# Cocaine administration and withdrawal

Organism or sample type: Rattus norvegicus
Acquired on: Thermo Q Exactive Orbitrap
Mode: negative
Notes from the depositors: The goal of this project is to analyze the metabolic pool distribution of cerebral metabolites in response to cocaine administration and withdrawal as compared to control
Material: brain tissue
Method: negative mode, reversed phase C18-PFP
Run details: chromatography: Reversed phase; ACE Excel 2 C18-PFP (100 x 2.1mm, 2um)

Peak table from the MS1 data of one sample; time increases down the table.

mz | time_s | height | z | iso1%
441.3 | 314 | 5.2e4 | - | -
213.2 | 315 | 1.3e7 | 1 | 13
295.0 | 315 | 1.0e5 | - | -
591.4 | 315 | 7.6e4 | 1 | 34
259.0 | 315 | 6.9e4 | - | -
427.3 | 315 | 5.1e4 | - | -
237.2 | 315 | 5.1e4 | - | -
299.3 | 315 | 8.7e5 | 1 | 20
385.0 | 316 | 4.3e4 | 1 | 37
399.1 | 316 | 1.4e5 | 1 | 31
233.1 | 316 | 6.3e4 | - | -
263.2 | 316 | 5.2e4 | - | -
859.3 | 316 | 4.7e4 | - | -
275.2 | 316 | 2.2e6 | 1 | 20
311.2 | 317 | 6.3e5 | 1 | 16
394.9 | 317 | 3.9e4 | 1 | 37
251.2 | 317 | 2.8e6 | 1 | 17
239.2 | 317 | 8.9e5 | 1 | 15
281.3 | 317 | 4.1e5 | 1 | 24
617.3 | 317 | 6.4e5 | 1 | 33
354.9 | 317 | 1.4e5 | 1 | 21
858.7 | 318 | 4.0e4 | - | -
254.4 | 318 | 2.0e6 | - | -
593.3 | 318 | 6.2e5 | 1 | 29
848.2 | 318 | 1.6e5 | - | -
354.3 | 318 | 4.3e4 | - | -
353.3 | 318 | 4.2e4 | - | -
858.3 | 318 | 4.0e4 | - | -
227.2 | 319 | 7.6e6 | 1 | 15
835.4 | 319 | 5.2e4 | - | -
447.5 | 319 | 4.6e4 | - | -
808.7 | 319 | 4.5e4 | - | -
911.9 | 319 | 4.4e4 | - | -
569.3 | 319 | 5.2e5 | 1 | 29
346.5 | 319 | 1.2e5 | - | -
632.6 | 319 | 7.1e4 | - | -
591.2 | 319 | 4.3e4 | - | -
455.2 | 319 | 4.3e4 | - | -
746.8 | 319 | 4.3e4 | - | -
301.2 | 319 | 1.9e7 | 1 | 22
277.2 | 319 | 1.4e7 | 1 | 21
578.7 | 319 | 3.1e5 | - | -
322.9 | 319 | 1.3e5 | - | -
660.4 | 319 | 7.3e4 | 1 | 41
347.1 | 319 | 6.1e4 | - | -
555.7 | 320 | 9.0e4 | - | -
322.3 | 320 | 4.9e4 | - | -
553.5 | 320 | 4.6e4 | - | -
846.2 | 320 | 4.3e4 | - | -
409.2 | 320 | 3.8e4 | - | -
325.3 | 320 | 5.7e5 | 1 | 22
531.4 | 320 | 4.3e5 | - | -
265.2 | 320 | 1.4e5 | 1 | 18
636.4 | 320 | 7.0e4 | 1 | 35
609.0 | 320 | 4.8e4 | - | -
350.9 | 320 | 4.3e4 | - | -
700.5 | 320 | 3.9e4 | 1 | 71
253.2 | 320 | 7.7e7 | 1 | 17
506.9 | 320 | 7.7e6 | - | -
298.8 | 320 | 6.3e5 | - | -
324.3 | 320 | 2.3e5 | - | -
699.1 | 320 | 1.7e5 | - | -
847.9 | 320 | 1.4e5 | - | -
901.1 | 320 | 5.1e4 | - | -
518.6 | 320 | 4.9e4 | - | -
366.3 | 320 | 4.7e4 | - | -
506.1 | 321 | 9.0e5 | - | -
619.3 | 321 | 8.8e5 | 1 | 35
509.0 | 321 | 2.5e5 | 1 | 35
494.3 | 321 | 1.4e5 | - | -
585.1 | 321 | 6.6e4 | - | -
612.4 | 321 | 5.9e4 | - | -
241.3 | 321 | 3.1e6 | 1 | 15
520.3 | 321 | 1.0e5 | - | -
899.5 | 321 | 5.2e4 | - | -
595.3 | 322 | 1.5e6 | 1 | 32
890.3 | 322 | 4.3e4 | - | -
833.5 | 322 | 4.3e4 | - | -
327.2 | 322 | 2.0e6 | 1 | 26
303.2 | 323 | 1.5e7 | 1 | 24
559.0 | 323 | 1.4e6 | - | -
481.3 | 323 | 7.8e5 | 1 | 42
630.8 | 323 | 1.4e5 | - | -
520.8 | 323 | 1.3e5 | - | -
608.3 | 323 | 9.1e4 | 1 | 44
348.9 | 323 | 7.5e4 | - | -
532.9 | 323 | 5.6e4 | - | -
534.0 | 323 | 5.5e4 | - | -
785.0 | 323 | 4.9e4 | - | -
957.2 | 323 | 4.6e4 | - | -
926.7 | 323 | 4.3e4 | 1 | 53
925.4 | 323 | 4.1e4 | - | -
401.0 | 323 | 3.9e4 | - | -
386.9 | 323 | 3.8e4 | - | -
279.2 | 323 | 4.3e7 | 1 | 19
559.4 | 323 | 2.6e6 | - | -
582.8 | 323 | 1.6e6 | - | -
606.8 | 323 | 5.0e5 | - | -
324.9 | 323 | 4.5e5 | 1 | 24
339.2 | 323 | 3.1e5 | 1 | 24
560.9 | 323 | 2.0e5 | - | -
557.3 | 323 | 1.4e5 | - | -
581.7 | 323 | 9.3e4 | - | -
610.8 | 323 | 8.5e4 | - | -
392.4 | 323 | 7.6e4 | 1 | 29
899.2 | 323 | 5.8e4 | - | -
634.8 | 323 | 5.2e4 | - | -
685.2 | 323 | 4.7e4 | 1 | 22
806.4 | 323 | 4.4e4 | - | -
376.3 | 323 | 4.0e4 | - | -
638.4 | 324 | 8.7e4 | 1 | 38
291.3 | 324 | 6.2e4 | 1 | 30
725.1 | 324 | 6.2e4 | - | -
362.9 | 324 | 5.3e4 | 1 | 33
726.5 | 324 | 4.8e4 | 1 | 74
546.9 | 324 | 9.6e4 | - | -
632.7 | 324 | 5.2e4 | - | -
621.3 | 324 | 5.0e4 | - | -
347.4 | 324 | 4.1e4 | - | -
267.3 | 324 | 3.8e6 | 1 | 16
808.6 | 324 | 5.2e4 | - | -
847.2 | 324 | 5.0e4 | - | -
851.6 | 324 | 4.1e4 | - | -
329.3 | 325 | 7.8e6 | 1 | 23
888.2 | 325 | 1.6e5 | - | -
861.4 | 325 | 6.3e4 | - | -
660.0 | 325 | 5.9e4 | - | -
774.7 | 325 | 4.1e4 | 1 | 47
898.2 | 325 | 9.9e4 | - | -
221.2 | 325 | 7.2e4 | - | -
381.1 | 325 | 4.2e4 | - | -
522.3 | 325 | 4.9e5 | - | -
847.6 | 325 | 1.2e5 | - | -
286.5 | 325 | 9.5e4 | - | -
305.2 | 326 | 5.9e6 | 1 | 21
533.5 | 326 | 6.6e4 | - | -
287.7 | 326 | 6.0e4 | - | -
315.2 | 326 | 5.4e4 | - | -
912.2 | 326 | 4.8e4 | - | -
449.3 | 326 | 4.1e4 | - | -
255.2 | 326 | 7.1e7 | 1 | 18
511.0 | 326 | 5.9e6 | 1 | 37
510.5 | 326 | 5.1e6 | - | -
300.9 | 326 | 7.0e5 | 1 | 14
597.4 | 326 | 1.8e5 | 1 | 48
587.1 | 326 | 1.4e5 | - | -
701.2 | 326 | 1.0e5 | - | -
876.3 | 326 | 9.8e4 | 1 | 36
900.5 | 326 | 9.1e4 | - | -
598.3 | 326 | 6.5e4 | - | -
931.8 | 326 | 4.6e4 | - | -
857.3 | 326 | 4.4e4 | - | -
940.8 | 326 | 4.3e4 | - | -
367.5 | 326 | 3.8e4 | - | -
473.3 | 327 | 2.5e6 | 1 | 30
899.7 | 327 | 7.5e4 | 1 | 56
352.4 | 327 | 7.4e4 | - | -
353.3 | 327 | 6.8e4 | - | -
863.3 | 327 | 4.8e4 | 1 | 31
535.2 | 327 | 4.3e4 | - | -
903.5 | 327 | 4.2e4 | 1 | 78
760.4 | 327 | 4.1e4 | - | -
956.6 | 327 | 4.1e4 | - | -
351.2 | 327 | 1.5e5 | - | -
293.3 | 327 | 1.2e5 | 1 | 17
601.3 | 327 | 4.1e4 | 1 | 31
536.9 | 327 | 3.3e5 | - | -
536.3 | 327 | 9.2e4 | - | -
535.6 | 327 | 6.4e4 | - | -
267.4 | 328 | 2.5e5 | - | -
498.3 | 328 | 2.1e5 | 1 | 34
727.5 | 328 | 2.1e5 | - | -
644.7 | 328 | 1.9e5 | - | -
726.6 | 328 | 1.4e5 | - | -
447.5 | 328 | 8.8e4 | - | -
832.1 | 328 | 7.0e4 | - | -
391.2 | 328 | 6.3e4 | - | -
773.7 | 328 | 4.6e4 | - | -
809.5 | 328 | 4.6e4 | - | -
664.9 | 328 | 4.0e4 | - | -
733.4 | 328 | 3.9e4 | - | -
281.3 | 328 | 9.4e7 | 1 | 19
562.9 | 328 | 8.1e6 | 1 | 30
326.9 | 328 | 8.9e5 | 1 | 23
561.4 | 328 | 3.5e5 | - | -
727.0 | 328 | 2.0e5 | 1 | 57
585.5 | 328 | 1.1e5 | - | -
346.4 | 328 | 9.9e4 | - | -
365.1 | 328 | 8.4e4 | 1 | 16
928.5 | 328 | 8.1e4 | - | -
334.3 | 328 | 6.0e4 | - | -
379.0 | 328 | 5.4e4 | - | -
343.2 | 328 | 3.9e4 | - | -
562.1 | 329 | 1.3e6 | - | -
640.4 | 329 | 1.5e5 | 1 | 36
830.8 | 329 | 4.8e4 | - | -
667.2 | 329 | 8.5e4 | - | -
728.5 | 329 | 8.0e4 | - | -
639.5 | 329 | 4.0e4 | - | -
269.3 | 329 | 3.4e6 | 1 | 19
